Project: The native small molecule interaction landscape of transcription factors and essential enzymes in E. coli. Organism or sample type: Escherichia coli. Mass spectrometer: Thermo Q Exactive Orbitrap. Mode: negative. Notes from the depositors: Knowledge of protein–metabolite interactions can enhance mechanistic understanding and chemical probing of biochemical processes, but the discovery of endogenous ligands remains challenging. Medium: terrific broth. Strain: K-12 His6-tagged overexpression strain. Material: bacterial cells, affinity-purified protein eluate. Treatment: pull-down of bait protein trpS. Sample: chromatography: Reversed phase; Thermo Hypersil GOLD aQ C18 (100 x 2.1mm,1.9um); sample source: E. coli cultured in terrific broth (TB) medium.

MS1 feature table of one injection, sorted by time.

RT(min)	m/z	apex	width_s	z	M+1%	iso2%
1.53	259.118	4.9e4	18	-	-	-
1.53	217.071	4.1e4	30	-	-	-
1.53	261.134	3.6e4	11	-	-	-
1.53	169.848	3.2e4	15	-	-	-
1.53	214.832	3.0e4	10	-	-	-
1.53	110.035	2.8e4	27	-	-	-
1.55	112.998	3.4e4	356	-	-	-
1.55	287.113	2.1e4	8	-	-	-
1.55	114.935	2.0e4	10	-	-	-
1.57	277.129	9.3e4	14	-	-	-
1.57	198.040	6.5e4	13	-	-	-
1.57	275.113	2.8e4	11	-	-	-
1.57	116.938	2.1e4	8	-	-	-
1.57	144.074	1.9e4	219	-	-	-
1.60	289.129	5.1e4	27	-	-	-
1.60	126.091	4.7e4	18	-	-	-
1.60	168.029	2.9e4	14	-	-	-
1.60	228.123	2.5e4	10	-	-	-
1.60	243.160	1.7e4	6	-	-	-
1.62	137.034	2.3e4	296	-	-	-
1.62	207.138	1.9e4	140	-	-	-
1.64	125.899	7.4e4	11	-	-	-
1.68	195.138	1.8e4	6	-	-	-
1.70	239.059	1.8e4	10	-	-	-
1.70	858.718	1.8e4	18	-	-	-
1.72	979.666	1.8e4	17	-	-	-
1.74	156.920	5.8e4	68	-	-	-
1.74	215.164	1.9e4	129	-	-	-
1.77	137.891	2.3e4	38	-	-	-
1.77	686.276	1.4e4	10	-	-	-
1.79	235.133	2.9e4	345	-	-	-
1.79	283.191	1.8e4	154	-	-	-
1.81	234.932	1.9e4	36	-	-	-
1.83	125.899	3.0e4	17	-	-	-
1.83	174.948	1.8e4	51	-	-	-
1.87	306.859	2.4e4	83	-	-	-
1.87	134.046	1.8e4	64	-	-	-
1.87	966.663	1.7e4	15	-	-	-
1.91	281.878	3.0e4	92	-	-	-
1.91	176.894	1.3e4	20	-	-	-
1.94	240.887	3.4e4	90	-	-	-
1.94	214.942	1.9e4	46	-	-	-
1.94	168.029	1.4e4	18	-	-	-
2.00	117.045	1.7e4	101	-	-	-
2.00	640.780	1.3e4	9	-	-	-
2.02	946.662	1.5e4	23	-	-	-
2.04	310.877	3.3e4	60	-	-	-
2.04	355.340	1.4e4	77	-	-	-
2.04	693.762	1.3e4	10	-	-	-
2.06	408.854	1.8e4	33	-	-	-
2.06	283.118	1.2e4	9	-	-	-
2.06	297.134	1.1e4	9	-	-	-
2.08	178.933	5.1e4	31	-	-	-
2.08	158.933	1.4e4	13	-	-	-
2.11	346.852	2.3e4	97	-	-	-
2.11	522.806	2.2e4	50	-	-	-
2.11	125.899	1.9e4	32	-	-	-
2.13	250.144	1.6e4	19	-	-	-
2.13	402.006	1.5e4	9	-	-	-
2.13	169.015	1.3e4	26	-	-	-
2.13	132.995	1.3e4	9	-	-	-
2.13	734.734	1.3e4	12	-	-	-
2.13	186.084	1.2e4	44	-	-	-
2.17	204.912	5.2e4	45	-	-	-
2.17	138.940	2.4e4	41	-	-	-
2.17	160.948	1.2e4	5	-	-	-
2.19	244.905	6.7e4	44	-	-	-
2.19	182.930	1.6e4	47	-	-	-
2.21	116.958	2.8e4	50	-	-	-
2.21	562.798	1.9e4	45	-	-	-
2.21	452.817	1.8e4	74	-	-	-
2.21	840.698	1.6e4	26	-	-	-
2.21	159.084	1.2e4	36	-	-	-
2.23	270.812	5.9e4	244	-	-	-
2.23	416.842	3.4e4	56	-	-	-
2.23	456.834	2.2e4	42	-	-	-
2.23	628.770	1.9e4	41	-	-	-
2.23	200.941	1.7e4	21	-	-	-
2.23	284.898	1.4e4	24	-	-	-
2.23	456.803	1.2e4	19	-	-	-
2.23	148.039	1.1e4	14	-	-	-
2.26	209.154	1.1e4	13	-	-	-
2.28	350.870	3.4e4	56	-	-	-
2.28	109.941	1.1e4	9	-	-	-
2.30	214.908	3.0e4	82	-	-	-
2.30	192.925	1.9e4	82	-	-	-
2.30	242.883	1.5e4	62	-	-	-
2.32	242.212	1.3e4	10	-	-	-
2.32	160.948	1.2e4	15	-	-	-
2.32	226.931	1.2e4	15	-	-	-
2.32	281.139	1.0e4	10	-	-	-
2.32	135.970	8.8e3	10	-	-	-
2.34	178.071	4.8e4	96	-	-	-
2.34	174.949	1.4e4	56	-	-	-
2.34	285.270	1.2e4	5	-	-	-
2.34	180.066	1.1e4	8	-	-	-
2.34	282.875	1.1e4	10	-	-	-
2.36	149.933	2.0e4	54	-	-	-
2.36	131.045	1.1e4	12	-	-	-
2.36	156.951	1.1e4	19	-	-	-
